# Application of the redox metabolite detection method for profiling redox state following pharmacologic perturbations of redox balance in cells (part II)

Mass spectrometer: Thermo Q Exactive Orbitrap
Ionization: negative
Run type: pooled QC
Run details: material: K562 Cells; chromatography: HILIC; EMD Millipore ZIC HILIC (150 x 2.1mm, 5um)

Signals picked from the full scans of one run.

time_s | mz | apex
324 | 130.087 | 1.1e8
324 | 586.994 | 1.3e6
325 | 555.022 | 1.1e6
326 | 160.062 | 1.3e6
326 | 166.054 | 1.3e6
326 | 553.005 | 1.2e6
328 | 89.024 | 4.5e8
337 | 90.028 | 1.7e7
337 | 129.019 | 3.2e6
339 | 91.029 | 3.2e6
341 | 89.022 | 2.6e6
345 | 89.024 | 4.7e8
345 | 187.042 | 1.2e7
345 | 186.046 | 3.0e6
347 | 137.105 | 1.2e6
349 | 130.087 | 7.4e7
354 | 89.028 | 1.5e6
358 | 111.009 | 1.1e6
362 | 89.025 | 7.0e7
362 | 142.999 | 3.4e6
367 | 112.988 | 1.2e6
368 | 347.026 | 1.9e6
369 | 89.024 | 2.4e7
369 | 203.083 | 8.6e6
369 | 173.009 | 6.7e6
369 | 148.044 | 6.3e6
369 | 142.999 | 3.9e6
369 | 111.009 | 1.8e6
369 | 233.030 | 1.7e6
369 | 99.009 | 1.5e6
371 | 147.030 | 2.8e6
373 | 129.039 | 1.6e6
373 | 112.988 | 1.1e6
375 | 236.005 | 2.1e6
378 | 254.016 | 1.0e7
382 | 217.083 | 1.3e6
384 | 128.030 | 1.6e6
385 | 320.063 | 1.5e7
386 | 128.035 | 6.3e8
386 | 364.992 | 1.7e8
386 | 302.052 | 1.1e7
386 | 153.997 | 6.3e6
386 | 142.999 | 4.6e6
386 | 257.078 | 4.0e6
386 | 279.060 | 3.9e6
386 | 752.977 | 3.6e6
386 | 651.092 | 2.8e6
386 | 165.997 | 2.4e6
386 | 129.032 | 2.2e6
386 | 373.018 | 1.7e6
386 | 386.973 | 1.6e6
386 | 150.017 | 1.3e6
386 | 189.004 | 1.3e6
386 | 319.079 | 1.2e6
387 | 321.001 | 3.4e6
388 | 274.000 | 2.3e7
388 | 230.011 | 6.4e6
388 | 128.038 | 3.7e6
388 | 123.999 | 3.5e6
388 | 241.021 | 2.8e6
388 | 128.041 | 2.5e6
388 | 167.005 | 1.6e6
388 | 197.031 | 1.5e6
388 | 150.002 | 1.5e6
388 | 152.989 | 1.2e6
393 | 254.016 | 7.7e6
393 | 236.005 | 1.8e6
395 | 146.046 | 9.3e6
395 | 219.176 | 1.5e6
399 | 189.041 | 2.2e6
399 | 94.981 | 1.4e6
401 | 302.052 | 1.3e6
403 | 243.062 | 1.4e6
408 | 94.981 | 1.5e6
408 | 166.055 | 1.1e6
412 | 75.009 | 1.3e6
417 | 116.072 | 1.8e7
421 | 151.026 | 4.6e6
430 | 333.019 | 2.8e6
436 | 114.056 | 3.6e7
445 | 151.061 | 2.4e6
446 | 383.123 | 1.7e6
446 | 348.964 | 1.6e6
447 | 180.067 | 2.8e7
447 | 261.062 | 2.3e6
447 | 128.035 | 1.4e6
447 | 202.049 | 1.1e6
447 | 190.094 | 1.1e6
451 | 105.019 | 7.2e6
453 | 149.046 | 1.1e6
469 | 94.981 | 1.6e6
471 | 121.030 | 2.2e6
471 | 71.014 | 1.8e6
473 | 89.025 | 3.5e6
473 | 367.106 | 2.9e6
473 | 190.036 | 1.6e6
475 | 113.024 | 1.4e6
475 | 179.056 | 1.4e6
475 | 101.024 | 1.1e6
479 | 165.020 | 6.6e6
479 | 136.033 | 1.3e6
481 | 327.057 | 4.1e6
481 | 323.080 | 2.0e6
482 | 287.052 | 2.6e6
486 | 167.021 | 6.7e6
488 | 335.050 | 1.2e6
490 | 355.052 | 2.8e6
490 | 331.054 | 2.2e6
490 | 359.049 | 1.4e6
492 | 163.025 | 2.9e7
492 | 245.043 | 1.5e6
494 | 485.020 | 1.3e6
494 | 353.090 | 1.2e6
495 | 181.072 | 1.4e7
495 | 103.004 | 7.3e6
495 | 106.996 | 2.8e6
497 | 135.030 | 4.3e7
497 | 279.053 | 4.6e6
497 | 325.095 | 2.5e6
497 | 307.048 | 2.2e6
497 | 278.057 | 1.1e6
499 | 656.974 | 2.5e6
499 | 184.961 | 1.4e6
500 | 316.991 | 9.2e7
500 | 634.992 | 8.7e6
501 | 197.987 | 7.1e7
501 | 153.997 | 1.0e7
501 | 185.969 | 2.3e6
501 | 229.959 | 1.6e6
501 | 320.998 | 1.5e6
501 | 99.009 | 1.4e6
503 | 272.944 | 2.5e6
503 | 111.009 | 2.4e6
503 | 507.003 | 1.1e6
504 | 270.946 | 2.3e6
505 | 98.967 | 2.1e6
505 | 338.973 | 1.9e6
505 | 189.004 | 1.6e6
505 | 112.988 | 1.2e6
510 | 145.014 | 1.4e8
510 | 147.030 | 5.8e6
510 | 217.048 | 3.6e6
510 | 87.009 | 3.0e6
510 | 175.025 | 2.3e6
510 | 180.991 | 1.6e6
512 | 142.999 | 1.0e7
512 | 208.986 | 6.9e6
512 | 190.036 | 4.4e6
512 | 115.004 | 4.3e6
512 | 92.928 | 1.4e6
512 | 275.054 | 1.3e6
514 | 226.997 | 9.3e7
514 | 129.019 | 1.4e7
514 | 173.009 | 1.1e7
514 | 96.970 | 8.3e6
514 | 89.024 | 4.2e6
514 | 226.013 | 3.3e6
514 | 206.031 | 2.3e6
514 | 85.030 | 2.3e6
514 | 117.019 | 2.2e6
514 | 112.988 | 2.1e6
514 | 244.023 | 1.4e6
514 | 290.088 | 1.2e6
516 | 215.033 | 1.6e8
516 | 99.009 | 8.0e6
516 | 98.967 | 3.3e6
516 | 71.014 | 2.3e6
518 | 367.106 | 3.6e6
518 | 308.099 | 2.7e6
518 | 113.024 | 1.3e6
520 | 118.051 | 6.5e6
520 | 101.024 | 1.7e6
523 | 292.073 | 5.8e6
523 | 89.024 | 4.7e6
523 | 113.024 | 2.4e6
524 | 242.080 | 4.4e6
525 | 88.040 | 1.1e7
527 | 154.062 | 1.1e7
527 | 171.007 | 9.9e6
527 | 318.096 | 8.5e6
527 | 256.096 | 2.4e6
527 | 197.022 | 1.5e6
527 | 85.030 | 1.3e6
528 | 387.166 | 4.4e6
529 | 88.040 | 1.9e7
529 | 130.062 | 1.4e7
529 | 121.030 | 4.1e6
529 | 112.052 | 1.2e6
530 | 310.126 | 5.1e6
531 | 130.051 | 2.1e7
531 | 195.051 | 1.4e7
531 | 310.115 | 1.7e6
533 | 165.041 | 2.5e7
533 | 353.090 | 3.0e6
533 | 168.013 | 1.2e6
535 | 71.014 | 4.5e6
535 | 99.009 | 2.4e6
535 | 85.029 | 1.7e6
538 | 139.985 | 4.0e7
538 | 89.024 | 8.0e6
538 | 101.024 | 3.6e6
538 | 394.966 | 2.1e6
538 | 379.070 | 1.5e6
539 | 295.043 | 3.0e6
540 | 113.024 | 4.8e6
540 | 87.009 | 4.1e6
540 | 179.056 | 4.1e6
540 | 111.009 | 2.2e6
540 | 161.046 | 1.5e6
540 | 143.035 | 1.3e6
542 | 71.014 | 5.9e6
542 | 168.043 | 3.9e6
542 | 141.980 | 3.6e6
542 | 348.107 | 1.9e6
542 | 472.064 | 1.6e6
542 | 94.981 | 1.6e6
544 | 147.030 | 1.0e7
544 | 346.056 | 2.7e6
544 | 119.035 | 1.4e6
545 | 331.072 | 4.7e7
545 | 272.089 | 3.2e6
546 | 191.020 | 1.7e7
546 | 165.019 | 1.2e7
546 | 325.126 | 4.1e6
546 | 383.047 | 1.4e6
546 | 319.079 | 1.3e6
548 | 195.051 | 1.8e7
548 | 662.104 | 1.0e7
548 | 540.054 | 6.1e6
548 | 307.034 | 3.0e6
548 | 108.012 | 1.4e6
548 | 368.056 | 1.2e6
550 | 145.062 | 1.0e8
550 | 127.051 | 7.2e6
550 | 787.122 | 1.2e6
552 | 371.084 | 2.4e6
553 | 365.037 | 1.2e6
555 | 175.015 | 9.7e6
555 | 87.009 | 6.6e6
555 | 456.087 | 3.6e6
555 | 838.140 | 1.7e6
555 | 271.004 | 1.5e6
557 | 124.007 | 9.1e7
557 | 113.036 | 1.5e6
559 | 300.040 | 4.2e7
559 | 175.017 | 2.0e7
559 | 175.018 | 1.9e7
559 | 131.046 | 1.1e7
559 | 113.024 | 5.0e6
559 | 249.022 | 3.7e6
559 | 189.004 | 1.9e6
559 | 322.022 | 1.6e6
559 | 499.052 | 1.6e6
561 | 175.035 | 8.4e6
561 | 175.013 | 4.8e6
561 | 174.964 | 2.0e6
561 | 112.988 | 1.6e6
562 | 351.058 | 9.6e7
563 | 175.025 | 2.7e9
563 | 115.004 | 6.9e7
563 | 87.009 | 1.2e7
565 | 352.061 | 1.3e7
565 | 175.031 | 1.2e7
565 | 175.041 | 2.6e6
565 | 175.007 | 2.1e6
568 | 359.043 | 1.0e7
568 | 174.017 | 7.2e6
568 | 373.040 | 6.2e6
568 | 127.004 | 5.2e6
568 | 358.047 | 2.2e6
568 | 375.003 | 1.3e6
569 | 254.991 | 3.2e6
570 | 135.030 | 3.4e6
572 | 406.009 | 3.8e6
572 | 229.977 | 1.5e6
574 | 182.009 | 1.1e6
576 | 367.053 | 9.1e6
576 | 534.123 | 2.8e6
576 | 385.063 | 2.4e6
576 | 134.047 | 1.6e6
576 | 390.081 | 1.4e6
578 | 165.020 | 9.9e6
578 | 214.049 | 7.1e6
578 | 121.030 | 3.3e6
578 | 104.035 | 3.1e6
578 | 358.091 | 1.1e6
580 | 78.959 | 4.0e6
580 | 168.043 | 1.7e6
582 | 280.036 | 4.0e6
583 | 96.970 | 3.0e7
583 | 182.059 | 2.9e7
583 | 244.059 | 2.6e7
583 | 102.056 | 7.3e6
583 | 329.113 | 5.6e6
583 | 122.985 | 2.9e6
583 | 152.012 | 1.9e6
583 | 154.028 | 1.3e6
583 | 427.126 | 1.2e6
583 | 548.191 | 1.1e6
583 | 95.962 | 1.1e6
585 | 146.046 | 1.3e8
585 | 174.041 | 1.3e8
585 | 128.035 | 1.6e7
585 | 130.051 | 6.2e6
585 | 350.074 | 4.0e6
585 | 114.020 | 1.5e6
591 | 121.030 | 2.5e6
592 | 686.125 | 2.4e6
595 | 503.055 | 9.1e7
595 | 304.061 | 4.1e7
595 | 153.997 | 3.4e7
595 | 132.030 | 2.4e7
595 | 251.024 | 1.9e6
598 | 171.007 | 8.2e6
598 | 347.039 | 2.3e6
598 | 385.063 | 1.6e6
604 | 426.023 | 4.7e6
604 | 337.056 | 4.1e6
606 | 89.024 | 1.4e6
608 | 210.029 | 2.2e7
608 | 78.959 | 5.8e6
608 | 96.970 | 5.3e6
608 | 421.065 | 4.7e6
608 | 192.018 | 2.4e6
610 | 606.075 | 3.1e7
610 | 277.944 | 1.3e7
610 | 273.038 | 1.7e6
610 | 112.052 | 1.1e6
612 | 302.534 | 3.8e6
612 | 613.143 | 1.3e6
613 | 117.019 | 7.3e6
615 | 361.018 | 3.8e6
615 | 168.991 | 2.4e6
619 | 94.981 | 1.5e6
625 | 383.047 | 1.4e6
626 | 191.020 | 1.5e7
626 | 147.030 | 1.1e7
626 | 129.019 | 8.1e6
626 | 209.030 | 3.1e6
626 | 87.009 | 3.0e6
626 | 401.058 | 1.4e6
628 | 145.014 | 5.2e6
628 | 101.024 | 2.6e6
628 | 111.009 | 1.3e6
630 | 163.025 | 1.7e6
630 | 75.009 | 1.2e6
634 | 229.012 | 2.6e6
634 | 78.959 | 2.4e6
634 | 277.944 | 2.0e6
637 | 245.972 | 8.1e6
637 | 326.989 | 1.1e6
640 | 414.847 | 2.9e6
641 | 96.970 | 4.6e7
641 | 194.947 | 3.8e7
641 | 176.936 | 2.4e7
641 | 292.924 | 6.6e6
641 | 314.906 | 2.6e6
641 | 512.823 | 2.5e6
641 | 158.926 | 1.4e6
643 | 221.060 | 2.8e6
643 | 333.060 | 2.5e6
643 | 412.883 | 2.1e6
643 | 168.991 | 1.2e6
647 | 133.014 | 8.4e7
647 | 115.004 | 8.3e6
647 | 275.022 | 2.2e6
647 | 480.983 | 1.4e6
647 | 89.025 | 1.3e6
647 | 266.968 | 1.3e6
650 | 168.991 | 2.4e6
650 | 216.929 | 1.2e6
651 | 357.000 | 2.7e6
652 | 179.056 | 6.3e7
652 | 259.023 | 5.3e6
652 | 161.046 | 3.5e6
652 | 277.033 | 3.2e6
652 | 105.019 | 2.7e6
652 | 445.054 | 1.4e6
654 | 387.011 | 1.2e6
655 | 289.033 | 3.2e6
656 | 94.981 | 1.2e6
660 | 128.035 | 2.1e6
660 | 625.936 | 1.4e6
661 | 285.050 | 2.5e6
662 | 505.989 | 3.8e7
662 | 527.958 | 1.0e7
662 | 263.475 | 7.3e6
662 | 426.023 | 4.8e6
665 | 565.049 | 2.4e7
665 | 282.020 | 1.4e6
665 | 89.024 | 1.1e6
667 | 135.030 | 4.7e7
667 | 207.015 | 1.3e7
667 | 402.996 | 1.8e6
667 | 94.981 | 1.2e6
668 | 423.023 | 4.2e6
668 | 422.027 | 1.1e6
673 | 319.044 | 1.1e6
680 | 259.023 | 8.4e6
680 | 303.084 | 4.3e6
